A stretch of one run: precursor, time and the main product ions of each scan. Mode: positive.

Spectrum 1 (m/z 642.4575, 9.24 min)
(87.0495 28) | (89.0641 22) | (99.0843 16) | (115.0796 19) | (117.0949 65) | (133.0917 27) | (157.1258 20) | (175.1372 46) | (177.1178 16) | (233.1769 16) | (313.1973 19) | (389.2526 30) | (393.2107 33) | (411.2487 20) | (440.2707 23) | (447.2953 37) | (469.2921 22) | (505.3354 34) | (556.3508 16) | (563.3712 19) | (567.3373 17) | (620.0706 18) | (621.4174 28) | (625.3754 20) | (639.4139 100) | (639.7444 91) | (640.0798 57) | (640.4185 40).

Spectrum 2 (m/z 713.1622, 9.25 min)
(87.0483 38) | (89.0639 32) | (99.0849 46) | (115.0798 46) | (117.0956 100) | (133.0890 48) | (144.0805 22) | (157.1259 51) | (175.1375 66) | (177.1154 39) | (233.1791 33) | (331.2104 29) | (389.2531 82) | (447.2931 78) | (469.2917 20) | (505.3356 77) | (506.3438 22) | (563.3741 47) | (621.4163 37) | (653.4390 47) | (653.7735 29) | (654.1125 19) | (658.7715 27) | (659.4362 19) | (679.4601 36) | (697.4387 23) | (710.4510 24) | (710.7813 33).

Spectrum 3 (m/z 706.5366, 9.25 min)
(87.0492 31) | (89.0649 17) | (99.0850 23) | (108.0905 19) | (115.0797 20) | (117.0950 56) | (133.0898 29) | (144.0792 10) | (157.1260 25) | (166.0938 12) | (175.1373 43) | (177.1157 11) | (233.1778 22) | (367.2217 9) | (405.2488 10) | (411.2520 10) | (447.2860 10) | (462.2822 9) | (649.4290 35) | (649.7629 29) | (650.0989 15) | (697.4395 9) | (702.7845 23) | (703.1182 100) | (703.4554 83) | (703.7899 39) | (704.1162 16) | (704.4573 11).

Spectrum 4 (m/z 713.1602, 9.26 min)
(87.0483 51) | (89.0641 33) | (99.0844 54) | (115.0799 84) | (117.0958 100) | (133.0898 61) | (157.1251 38) | (175.1366 82) | (177.1146 29) | (188.1057 24) | (313.1990 30) | (349.1841 25) | (360.2206 26) | (389.2509 52) | (393.2099 24) | (447.2932 71) | (505.3364 58) | (563.3805 32) | (621.4207 36) | (653.4472 27) | (653.7741 29) | (658.7651 46) | (659.1078 30) | (659.4374 26) | (695.4611 28) | (710.4515 40) | (710.7838 27) | (711.4361 26).

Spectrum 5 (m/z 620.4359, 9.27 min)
(87.0490 37) | (108.0906 35) | (117.0962 73) | (133.0899 44) | (157.1249 45) | (175.1354 66) | (177.1170 21) | (233.1786 32) | (313.2024 25) | (349.1835 39) | (363.2004 26) | (371.2412 31) | (389.2530 49) | (393.9754 22) | (407.2280 40) | (447.2953 61) | (465.2727 31) | (475.9969 22) | (477.9924 38) | (505.3331 32) | (523.3077 36) | (540.0036 100) | (558.0174 43) | (563.3792 25) | (581.3522 38).

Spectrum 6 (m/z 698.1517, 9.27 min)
(81.0360 19) | (87.0483 32) | (89.0643 43) | (99.0842 37) | (108.0900 20) | (115.0794 30) | (117.0946 65) | (133.0894 62) | (144.0781 22) | (157.1260 28) | (175.1360 49) | (177.1165 47) | (233.1774 26) | (393.2117 28) | (447.2965 19) | (454.2805 22) | (491.2819 21) | (505.3277 19) | (507.3192 21) | (563.3748 23) | (639.1057 20) | (681.4490 23) | (695.4447 36) | (695.7750 44) | (695.9685 52) | (696.1155 19) | (696.2198 100) | (696.4687 72).

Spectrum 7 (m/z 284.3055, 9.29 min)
(70.0701 60) | (83.0897 32) | (84.0855 100) | (208.8896 37) | (233.9036 54) | (266.2864 89).

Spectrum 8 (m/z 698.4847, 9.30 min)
(87.0499 37) | (89.0631 27) | (99.0842 28) | (115.0792 27) | (117.0949 70) | (133.0892 62) | (157.1257 36) | (175.1372 38) | (177.1153 26) | (233.1761 23) | (349.1875 20) | (447.2867 23) | (463.2871 24) | (505.3305 22) | (623.3892 24) | (643.4380 23) | (644.0827 31) | (644.4200 20) | (667.4175 22) | (695.4503 43) | (695.7176 22) | (695.7729 36) | (695.9655 60) | (696.0993 24) | (696.2197 96) | (696.4647 100) | (696.7224 55) | (696.9761 20).

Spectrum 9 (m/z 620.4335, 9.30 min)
(87.0476 28) | (99.0847 27) | (108.0893 22) | (115.0792 45) | (117.0957 65) | (133.0884 39) | (157.1274 24) | (175.1361 60) | (233.1774 33) | (331.2100 25) | (349.1813 25) | (380.2457 27) | (389.2527 43) | (393.9724 23) | (407.2242 22) | (447.2936 64) | (477.9887 28) | (483.3069 29) | (505.3361 52) | (523.3091 24) | (540.0056 100) | (558.0209 39) | (563.3784 22) | (581.3533 32) | (618.0609 22).

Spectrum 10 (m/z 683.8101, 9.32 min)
(87.0495 45) | (89.0637 51) | (108.0908 41) | (115.0798 69) | (117.0956 88) | (133.0901 75) | (157.1264 81) | (166.0944 35) | (175.1368 100) | (177.1175 42) | (197.1204 40) | (233.1789 49) | (389.2520 51) | (405.2459 34) | (435.2581 35) | (447.2906 52) | (505.3279 38) | (551.3378 35) | (581.3508 46) | (609.3810 37) | (628.7648 69) | (629.0931 58) | (679.4631 33) | (680.7619 58) | (681.0931 86) | (681.4413 92) | (681.9640 34).

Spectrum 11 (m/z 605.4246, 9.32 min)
(87.0487 44) | (89.0642 25) | (99.0855 35) | (108.0888 27) | (115.0794 35) | (117.0955 89) | (133.0900 56) | (157.1248 46) | (175.1382 63) | (233.1782 31) | (313.2010 37) | (331.2155 43) | (363.2021 50) | (389.2531 91) | (403.2502 24) | (421.2413 52) | (447.2942 100) | (479.2815 47) | (491.3183 26) | (505.3374 74) | (506.3431 29) | (563.3719 36) | (595.3657 49) | (603.4125 43).

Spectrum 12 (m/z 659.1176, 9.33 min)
(87.0485 40) | (89.0636 23) | (99.0844 24) | (108.0891 24) | (115.0804 38) | (117.0946 100) | (133.0905 60) | (157.1248 43) | (175.1367 67) | (177.1164 17) | (197.1181 16) | (233.1730 20) | (347.2072 18) | (371.2462 18) | (389.2503 41) | (419.2628 25) | (432.2730 16) | (433.2692 18) | (447.2931 37) | (483.2998 18) | (505.3362 38) | (563.3759 24) | (605.4085 24) | (605.7396 22) | (621.4194 27) | (655.4318 23) | (657.4250 73).

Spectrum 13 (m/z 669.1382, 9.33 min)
(87.0484 48) | (89.0635 40) | (99.0842 46) | (108.0901 46) | (115.0785 51) | (117.0956 100) | (133.0894 55) | (157.1265 57) | (175.1358 61) | (177.1181 32) | (233.1775 32) | (389.2560 44) | (405.2459 49) | (407.1916 30) | (418.2416 29) | (446.2895 27) | (447.2904 37) | (449.2706 36) | (479.2908 36) | (505.3388 37) | (595.3671 29) | (639.3942 25) | (651.4269 30) | (666.0897 100) | (666.4204 69) | (666.7560 64) | (667.0885 30) | (667.4137 38).

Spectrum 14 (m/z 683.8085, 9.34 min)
(87.0489 77) | (89.0642 24) | (99.0844 55) | (108.0895 23) | (115.0797 49) | (117.0942 100) | (133.0910 53) | (144.0808 23) | (157.1274 40) | (175.1378 46) | (177.1167 34) | (233.1775 32) | (389.2519 46) | (437.2372 23) | (447.2937 35) | (461.2910 23) | (481.2635 38) | (505.3284 36) | (539.3038 24) | (563.3704 28) | (628.7645 29) | (629.0983 32) | (629.4311 26) | (637.4190 25) | (669.4075 45) | (680.7705 58) | (681.0997 29) | (681.4459 36).

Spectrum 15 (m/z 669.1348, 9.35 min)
(87.0480 55) | (89.0640 38) | (99.0857 47) | (108.0896 36) | (115.0786 41) | (117.0941 100) | (133.0888 84) | (157.1275 71) | (175.1355 99) | (177.1176 56) | (233.1787 34) | (313.1962 35) | (361.2234 32) | (371.2460 32) | (447.2549 38) | (447.2933 31) | (505.3053 42) | (505.3345 35) | (551.3378 28) | (553.3237 29) | (653.4101 40) | (666.0904 76) | (666.4242 78) | (666.7593 38) | (667.4255 32).

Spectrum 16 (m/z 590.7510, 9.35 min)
(87.0476 24) | (89.0629 25) | (99.0843 37) | (115.0798 23) | (117.0950 100) | (133.0881 32) | (157.1248 37) | (175.1362 56) | (233.1778 28) | (255.1619 28) | (313.2025 25) | (319.1725 41) | (331.2133 24) | (371.2414 41) | (377.2190 45) | (389.2536 69) | (390.2514 20) | (391.2393 27) | (435.2580 44) | (447.2939 52) | (493.2990 32) | (505.3346 62) | (551.3415 37) | (563.3737 34) | (587.8779 49) | (588.1293 47) | (588.3808 65) | (588.6279 23).

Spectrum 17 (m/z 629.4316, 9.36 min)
(87.0492 35) | (99.0853 44) | (103.0431 22) | (108.0893 24) | (115.0812 40) | (117.0962 92) | (133.0888 40) | (137.1092 22) | (157.1255 26) | (175.1363 100) | (177.1167 22) | (233.1779 40) | (313.2008 28) | (331.2089 28) | (389.2225 20) | (389.2532 67) | (435.2180 18) | (447.2932 62) | (448.2961 28) | (493.2611 18) | (505.3331 56) | (563.3757 56) | (605.3957 22) | (610.0794 29) | (621.3963 27) | (626.4264 20) | (627.4343 22) | (627.8948 18).

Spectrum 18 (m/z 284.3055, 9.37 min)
(69.0746 21) | (70.0695 45) | (83.0905 25) | (84.0854 57) | (126.1342 19) | (266.2863 100).

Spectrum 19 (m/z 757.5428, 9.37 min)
(87.0489 45) | (99.0853 36) | (115.0805 46) | (117.0953 100) | (133.0893 54) | (157.1068 23) | (157.1270 56) | (175.1368 74) | (177.1160 23) | (186.1278 42) | (233.1779 45) | (331.2099 29) | (371.2444 25) | (389.2520 59) | (390.2580 26) | (447.2938 85) | (505.3352 67) | (506.3423 25) | (563.3782 65) | (564.3805 25) | (621.4190 57) | (679.4631 36) | (698.1294 27) | (698.4621 58) | (698.7991 33) | (737.5012 37).

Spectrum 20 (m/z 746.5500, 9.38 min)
(87.0481 9) | (99.0850 12) | (115.0790 13) | (117.0950 39) | (133.0900 8) | (157.1075 11) | (157.1263 14) | (175.1368 35) | (186.1272 14) | (233.1780 17) | (313.2008 15) | (331.2107 16) | (371.2445 10) | (389.2536 39) | (390.2574 11) | (447.2948 42) | (448.2977 13) | (505.3347 40) | (506.3369 11) | (563.3773 35) | (564.3788 10) | (621.4202 35) | (622.4194 12) | (679.4612 23) | (680.4666 12) | (737.5027 20) | (738.5079 9) | (744.8464 100).

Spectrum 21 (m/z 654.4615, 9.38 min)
(87.0497 47) | (89.0636 32) | (99.0840 40) | (115.0797 39) | (117.0952 100) | (133.0908 46) | (157.1265 40) | (175.1375 52) | (177.1161 31) | (233.1773 33) | (389.2510 30) | (393.2115 39) | (421.2503 24) | (432.2745 21) | (447.2935 35) | (451.2497 21) | (505.3343 39) | (521.3237 22) | (535.3469 21) | (551.3420 21) | (567.3355 25) | (593.3890 21) | (609.3858 26) | (625.3785 22) | (651.4081 33) | (651.7497 44) | (652.0844 36) | (652.4233 24).

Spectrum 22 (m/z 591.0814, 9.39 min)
(87.0486 56) | (99.0858 24) | (103.0426 20) | (115.0800 29) | (117.0954 100) | (157.1092 29) | (157.1244 35) | (175.1359 53) | (186.1287 24) | (233.1775 30) | (313.2022 36) | (371.2473 28) | (380.2429 24) | (389.2526 74) | (424.2550 20) | (435.2636 20) | (447.2966 84) | (453.2811 26) | (477.2675 23) | (505.3370 50) | (506.3401 22) | (551.3428 23) | (563.3774 33) | (565.3550 23) | (587.8818 20) | (588.1370 37) | (588.3832 34) | (589.3932 32).

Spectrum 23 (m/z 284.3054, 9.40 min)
(70.0709 36) | (83.0900 83) | (84.0859 68) | (97.1064 35) | (266.2870 100).

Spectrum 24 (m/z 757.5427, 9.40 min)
(87.0490 29) | (89.0638 29) | (99.0839 40) | (115.0802 36) | (117.0947 89) | (133.0900 26) | (157.1075 29) | (157.1262 46) | (175.1365 100) | (177.1169 26) | (186.1276 42) | (233.1777 50) | (313.2029 24) | (389.2524 72) | (447.2947 79) | (448.2961 24) | (505.3359 89) | (506.3416 32) | (563.3764 68) | (621.4179 59) | (679.4584 46) | (698.4614 26) | (698.7986 30) | (732.4895 26) | (737.5011 57).

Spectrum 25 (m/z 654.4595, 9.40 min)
(87.0483 55) | (89.0642 29) | (99.0842 49) | (108.0896 33) | (115.0798 60) | (117.0950 100) | (133.0901 62) | (157.1261 66) | (175.1364 77) | (305.1606 29) | (349.1865 35) | (371.2429 26) | (389.2520 60) | (393.2113 52) | (419.2631 34) | (447.2932 54) | (451.2528 49) | (465.2685 26) | (505.3314 40) | (509.2951 30) | (563.3770 46) | (567.3377 39) | (621.4161 35) | (625.3798 53) | (639.3872 33) | (651.4126 45) | (651.7532 27) | (652.4297 26).

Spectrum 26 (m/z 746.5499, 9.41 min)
(87.0486 8) | (99.0848 13) | (115.0793 15) | (117.0950 39) | (133.0895 9) | (157.1087 12) | (157.1255 18) | (175.1353 27) | (186.1258 10) | (233.1774 18) | (313.2012 17) | (331.2106 12) | (371.2423 9) | (389.2523 39) | (447.2948 50) | (448.2973 11) | (505.3357 42) | (506.3383 11) | (563.3770 36) | (564.3828 12) | (619.4045 8) | (621.4186 31) | (622.4203 12) | (679.4606 31) | (680.4653 12) | (737.5047 24) | (738.5065 12) | (744.8466 100).

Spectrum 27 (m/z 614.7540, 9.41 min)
(87.0487 32) | (89.0660 19) | (99.0846 28) | (108.0896 17) | (115.0807 17) | (117.0949 100) | (132.1063 17) | (133.0884 23) | (157.1259 27) | (175.1363 59) | (186.1289 20) | (233.1794 26) | (289.1313 17) | (313.2019 32) | (331.2122 21) | (389.2526 36) | (396.2383 17) | (405.2090 17) | (419.2622 18) | (446.2635 20) | (447.2991 43) | (505.3352 46) | (563.3782 23) | (595.4039 27) | (596.0758 19) | (611.4093 22) | (611.9044 28) | (612.4135 23).

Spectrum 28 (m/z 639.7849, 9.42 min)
(87.0493 44) | (89.0629 21) | (108.0908 41) | (115.0796 50) | (117.0955 91) | (133.0899 30) | (157.1256 39) | (175.1370 49) | (177.1149 27) | (233.1769 31) | (313.2040 25) | (363.2025 25) | (389.2491 51) | (407.2301 28) | (447.2928 43) | (465.2699 35) | (505.3337 32) | (523.3085 24) | (551.3462 25) | (581.3571 32) | (595.3658 22) | (636.1676 44) | (636.4156 29) | (637.0734 28) | (637.4283 68) | (637.6797 100) | (637.9304 67) | (638.1859 31).

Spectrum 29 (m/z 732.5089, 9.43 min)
(87.0484 61) | (89.0644 26) | (99.0842 45) | (108.0898 68) | (115.0792 61) | (117.0948 88) | (133.0893 43) | (137.1115 32) | (157.1261 55) | (175.1365 100) | (177.1163 29) | (233.1777 50) | (291.2215 18) | (389.2515 34) | (447.2914 25) | (505.3354 32) | (563.3732 23) | (621.4155 25) | (651.4326 19) | (673.1227 22) | (678.1102 22) | (678.4412 39) | (679.4597 19) | (683.4386 18) | (729.0042 43) | (729.4973 60) | (729.7305 18) | (729.7860 24).

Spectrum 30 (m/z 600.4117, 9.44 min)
(87.0496 73) | (89.0626 33) | (99.0846 46) | (108.0908 23) | (115.0801 37) | (117.0960 100) | (133.0915 50) | (137.1113 26) | (157.1228 28) | (175.1361 48) | (233.1738 27) | (303.1458 30) | (313.2014 36) | (331.2147 28) | (361.1873 28) | (371.2441 27) | (389.2507 67) | (409.7758 24) | (419.2258 39) | (447.2936 61) | (505.3364 44) | (535.3213 26) | (563.3815 38) | (580.7243 42) | (598.8854 58).

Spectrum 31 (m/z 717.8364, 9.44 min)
(87.0493 38) | (89.0633 31) | (99.0857 53) | (115.0788 31) | (117.0951 100) | (133.0891 61) | (144.0815 24) | (157.1267 42) | (175.1366 48) | (177.1154 23) | (233.1800 28) | (377.2216 22) | (389.2488 23) | (447.2846 39) | (505.3251 25) | (521.3310 23) | (563.3688 23) | (609.3832 21) | (639.4025 21) | (653.4052 22) | (663.4322 34) | (663.7648 35) | (664.1053 23) | (668.7739 25) | (697.4388 28) | (714.7838 43) | (715.1239 53) | (715.4515 33).

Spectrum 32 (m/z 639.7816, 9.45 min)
(87.0487 34) | (99.0846 35) | (108.0902 45) | (115.0793 40) | (117.0950 96) | (133.0893 48) | (157.1267 24) | (175.1354 63) | (177.1168 30) | (233.1777 22) | (313.2032 22) | (349.1855 38) | (371.2447 26) | (389.2513 41) | (407.2287 28) | (447.2933 61) | (465.2726 39) | (505.3343 53) | (523.3077 34) | (563.3748 32) | (581.3535 34) | (595.3680 23) | (621.4173 28) | (636.7331 20) | (637.4274 100) | (637.6826 92) | (637.9320 80) | (638.1829 38).

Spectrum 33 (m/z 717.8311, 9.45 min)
(87.0481 39) | (89.0635 38) | (99.0833 28) | (108.0919 25) | (115.0805 46) | (117.0952 100) | (133.0905 89) | (144.0826 31) | (157.1238 32) | (175.1357 55) | (177.1164 62) | (233.1805 46) | (363.1982 27) | (389.2456 43) | (393.2131 28) | (454.2870 28) | (563.3743 25) | (579.3674 24) | (625.3769 25) | (663.4315 26) | (663.7722 35) | (664.0967 26) | (714.7863 69) | (715.1163 29) | (715.4597 33) | (715.9597 25) | (716.2131 33).

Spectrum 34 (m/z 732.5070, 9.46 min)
(87.0484 26) | (89.0643 21) | (99.0850 42) | (108.0891 41) | (115.0789 44) | (117.0951 100) | (133.0892 31) | (157.1248 46) | (166.1304 21) | (175.1369 52) | (177.1169 21) | (186.1255 16) | (233.1790 39) | (389.2561 27) | (447.2941 30) | (505.3328 25) | (549.3434 16) | (563.3739 20) | (621.4156 22) | (678.1150 28) | (678.4417 21) | (679.4636 16) | (717.4677 26) | (717.8146 20) | (728.9946 60) | (729.2328 21) | (729.4929 51) | (729.9996 16).

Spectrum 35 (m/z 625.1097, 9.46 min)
(87.0490 4) | (99.0842 4) | (108.0899 3) | (115.0790 5) | (117.0959 6) | (133.0895 5) | (157.1250 5) | (175.1363 7) | (233.1783 3) | (363.1996 4) | (389.2526 6) | (421.2411 3) | (447.2948 7) | (477.9890 3) | (505.3350 4) | (537.3278 4) | (540.0050 8) | (558.0132 4) | (595.3630 3) | (621.4132 3) | (622.0290 100) | (623.0325 19).

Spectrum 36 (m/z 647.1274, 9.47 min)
(87.0484 24) | (99.0855 24) | (115.0783 30) | (117.0947 68) | (133.0897 42) | (157.1263 25) | (175.1357 46) | (233.1782 37) | (349.1865 40) | (371.2402 31) | (380.2461 23) | (389.2473 64) | (407.2239 23) | (409.2720 23) | (418.2553 31) | (447.2906 85) | (476.2979 35) | (505.3268 75) | (563.3741 42) | (621.4111 51) | (624.7469 43) | (625.0847 52) | (625.4159 39) | (644.0835 100) | (644.4218 80) | (644.7527 72) | (645.0869 33) | (645.4956 24).

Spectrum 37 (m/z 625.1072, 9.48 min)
(87.0486 6) | (99.0848 5) | (108.0900 4) | (115.0803 3) | (117.0948 12) | (133.0899 6) | (157.1256 5) | (175.1373 6) | (233.1768 4) | (305.1570 3) | (313.2000 3) | (363.2029 4) | (389.2518 5) | (393.9722 4) | (421.2403 4) | (447.2935 9) | (477.9884 3) | (479.2841 4) | (505.3344 5) | (537.3308 4) | (540.0084 12) | (558.0146 5) | (563.3784 4) | (595.3645 4) | (621.4163 5) | (622.0278 100) | (623.0304 17).

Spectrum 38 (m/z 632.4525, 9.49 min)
(87.0494 33) | (115.0788 30) | (117.0945 82) | (133.0898 36) | (175.1367 54) | (186.1273 23) | (233.1781 26) | (305.1600 30) | (313.2019 22) | (363.1980 43) | (367.2278 24) | (389.2523 61) | (396.2435 35) | (421.2380 29) | (425.2643 34) | (447.2961 62) | (454.2839 44) | (483.3042 33) | (505.3343 42) | (512.3255 25) | (512.8300 22) | (563.3766 30) | (595.3661 25) | (629.4083 100) | (629.7443 89) | (630.0797 61) | (630.4111 38) | (630.7505 22).

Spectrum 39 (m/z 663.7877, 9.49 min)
(87.0480 23) | (99.0844 35) | (115.0788 28) | (117.0952 94) | (132.1061 26) | (133.0895 34) | (157.1261 48) | (175.1376 67) | (371.2379 36) | (389.2507 47) | (393.2151 23) | (440.2722 25) | (447.2943 48) | (505.3368 67) | (563.3769 57) | (610.0728 27) | (610.4141 30) | (621.4112 34) | (639.4264 94) | (639.7598 100) | (640.0991 46) | (640.4280 23) | (644.1005 35) | (660.1993 31) | (660.4448 36) | (660.9412 25) | (661.4478 51) | (661.9509 40).

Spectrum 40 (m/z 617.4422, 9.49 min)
(87.0502 14) | (89.0643 17) | (99.0852 17) | (108.0897 15) | (115.0784 26) | (117.0950 68) | (133.0900 23) | (157.1267 20) | (175.1368 33) | (233.1787 22) | (319.1751 25) | (331.2110 16) | (377.2165 22) | (389.2548 34) | (432.2700 32) | (447.2960 43) | (461.2927 20) | (490.3134 17) | (505.3344 20) | (540.0054 23) | (563.3753 23) | (613.8953 22) | (614.1489 23) | (614.4021 22) | (614.7364 81) | (615.0681 100) | (615.4034 76) | (615.7418 18).

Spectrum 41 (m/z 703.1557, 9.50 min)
(87.0491 35) | (89.0628 27) | (99.0850 41) | (108.0919 25) | (115.0788 42) | (117.0950 100) | (133.0900 47) | (157.1260 47) | (175.1365 59) | (177.1148 35) | (233.1782 23) | (389.2475 25) | (407.2253 20) | (440.2731 21) | (447.2909 27) | (449.2702 20) | (477.3008 30) | (505.3253 20) | (563.3715 29) | (648.1081 41) | (648.4406 22) | (648.7596 36) | (679.4592 20) | (700.1125 23) | (700.4433 29) | (700.7723 22).

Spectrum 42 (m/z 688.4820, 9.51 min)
(87.0483 23) | (89.0639 31) | (99.0846 38) | (108.0895 22) | (115.0812 23) | (117.0951 63) | (133.0888 41) | (157.1255 32) | (175.1358 42) | (177.1165 24) | (233.1781 25) | (255.1611 19) | (389.2496 22) | (391.2348 23) | (435.2579 20) | (463.2891 22) | (477.2924 23) | (535.3456 21) | (623.3891 21) | (653.4071 23) | (681.4357 22) | (684.9589 67) | (685.2122 91) | (685.4571 100) | (685.7111 39) | (685.7715 31) | (685.9638 33) | (686.1072 46).

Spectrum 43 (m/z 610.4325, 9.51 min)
(87.0486 64) | (89.0642 30) | (99.0844 31) | (108.0911 55) | (115.0786 44) | (117.0954 100) | (133.0900 61) | (137.1115 35) | (157.1059 29) | (157.1256 67) | (175.1371 61) | (233.1792 35) | (313.2019 29) | (319.1753 28) | (331.2084 28) | (377.2178 44) | (389.2536 89) | (391.2295 36) | (435.2578 47) | (447.2930 86) | (487.3226 28) | (493.3000 40) | (505.3348 72) | (551.3409 30) | (563.3721 32) | (607.3990 28).

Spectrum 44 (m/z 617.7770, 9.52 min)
(87.0491 37) | (99.0841 33) | (115.0790 27) | (117.0957 84) | (133.0902 42) | (157.1266 31) | (175.1360 55) | (233.1766 25) | (319.1763 31) | (331.2091 26) | (374.2321 30) | (377.2152 37) | (380.2485 40) | (389.2516 69) | (403.2520 51) | (409.2690 26) | (432.2715 34) | (435.2588 27) | (438.2933 28) | (447.2949 78) | (461.2923 45) | (490.3146 39) | (505.3332 47) | (540.0087 31) | (614.7333 100) | (615.0704 86) | (615.4014 72) | (615.7358 38).

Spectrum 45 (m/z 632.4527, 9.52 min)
(87.0484 46) | (99.0849 36) | (115.0785 56) | (117.0951 94) | (133.0888 33) | (157.1256 47) | (175.1359 65) | (313.1981 47) | (331.2131 30) | (363.1977 28) | (380.2453 31) | (389.2517 84) | (409.2711 45) | (421.2456 32) | (425.2675 42) | (447.2924 100) | (454.2850 37) | (483.2992 30) | (505.3301 46) | (563.3812 58) | (610.0762 52) | (610.4122 40) | (610.7425 57) | (621.4191 45) | (629.4139 87) | (629.7453 77) | (630.0778 67) | (630.4037 28).

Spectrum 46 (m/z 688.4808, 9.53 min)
(87.0482 40) | (89.0641 27) | (99.0848 23) | (108.0901 29) | (115.0796 33) | (117.0951 64) | (133.0884 46) | (157.1265 28) | (175.1367 63) | (233.1786 21) | (331.2099 17) | (389.2547 23) | (403.2432 19) | (410.2581 18) | (433.2771 17) | (437.2385 21) | (446.2840 17) | (447.2900 31) | (537.3279 19) | (669.4070 19) | (684.9636 52) | (685.2103 90) | (685.4647 100) | (685.7124 60) | (685.7701 24) | (685.9647 37) | (686.1080 28) | (686.4432 18).

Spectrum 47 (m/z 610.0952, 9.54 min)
(87.0480 67) | (89.0634 24) | (99.0856 49) | (108.0903 50) | (115.0791 36) | (117.0950 100) | (133.0909 41) | (137.1129 28) | (157.1230 66) | (175.1361 74) | (186.1267 26) | (233.1768 49) | (313.2027 29) | (319.1742 36) | (331.2070 35) | (333.1910 27) | (371.2458 33) | (377.2175 48) | (380.2508 24) | (389.2515 100) | (435.2550 30) | (445.2817 30) | (447.2956 83) | (448.3019 43) | (449.2782 31) | (493.3018 31) | (505.3357 70) | (563.3771 64).

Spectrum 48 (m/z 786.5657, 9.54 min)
(87.0482 29) | (99.0849 40) | (108.0906 35) | (115.0802 45) | (117.0949 100) | (157.1259 67) | (175.1363 89) | (186.1274 41) | (233.1773 69) | (313.2024 33) | (389.2517 72) | (447.2935 72) | (505.3358 100) | (563.3796 76) | (621.4186 85) | (622.4247 28) | (679.4643 70) | (680.4652 28) | (732.1575 57) | (732.4850 37) | (737.5052 52) | (738.5081 31) | (766.1705 37) | (766.5094 48) | (766.8469 30).

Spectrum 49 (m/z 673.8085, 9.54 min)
(87.0485 23) | (89.0643 17) | (99.0835 21) | (115.0791 35) | (117.0954 61) | (133.0900 32) | (157.1257 28) | (175.1376 39) | (177.1164 15) | (233.1763 20) | (389.2540 16) | (391.2306 14) | (405.2451 15) | (435.2657 14) | (447.2919 17) | (463.2898 15) | (493.3073 15) | (505.3372 14) | (563.3769 15) | (579.3735 14) | (670.4490 13) | (670.6946 21) | (670.7634 25) | (671.0986 30) | (671.4344 32) | (671.9373 74) | (672.1857 100).

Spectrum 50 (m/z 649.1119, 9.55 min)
(81.0358 23) | (87.0497 50) | (89.0657 24) | (99.0834 41) | (103.0428 27) | (108.0898 27) | (115.0794 44) | (117.0949 100) | (133.0906 58) | (157.1275 39) | (175.1353 66) | (233.1780 32) | (313.2032 32) | (389.2511 52) | (410.2477 36) | (447.2942 71) | (468.2940 22) | (505.3302 47) | (563.3756 37) | (621.4092 32) | (624.7462 44) | (625.0912 68).

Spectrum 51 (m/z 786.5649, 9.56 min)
(99.0852 35) | (115.0792 26) | (117.0955 100) | (157.1089 42) | (157.1253 39) | (175.1359 74) | (186.1283 45) | (233.1778 34) | (331.2109 28) | (389.2542 71) | (447.2926 91) | (505.3359 81) | (563.3774 74) | (621.4207 60) | (679.4603 52) | (737.5009 55) | (766.1746 33) | (766.5081 42).

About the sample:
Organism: Mus musculus
Acquired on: impact
Preparation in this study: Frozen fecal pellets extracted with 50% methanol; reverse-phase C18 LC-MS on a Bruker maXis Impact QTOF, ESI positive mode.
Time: day 24 post-infection
Extract: 50% methanol
Treatment: uninfected control
Material: feces
Infection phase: post
Health: healthy
Method: LC-MS C18 positive ESI, maXis Impact
Latitude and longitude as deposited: 32.84 N, 117.26 W
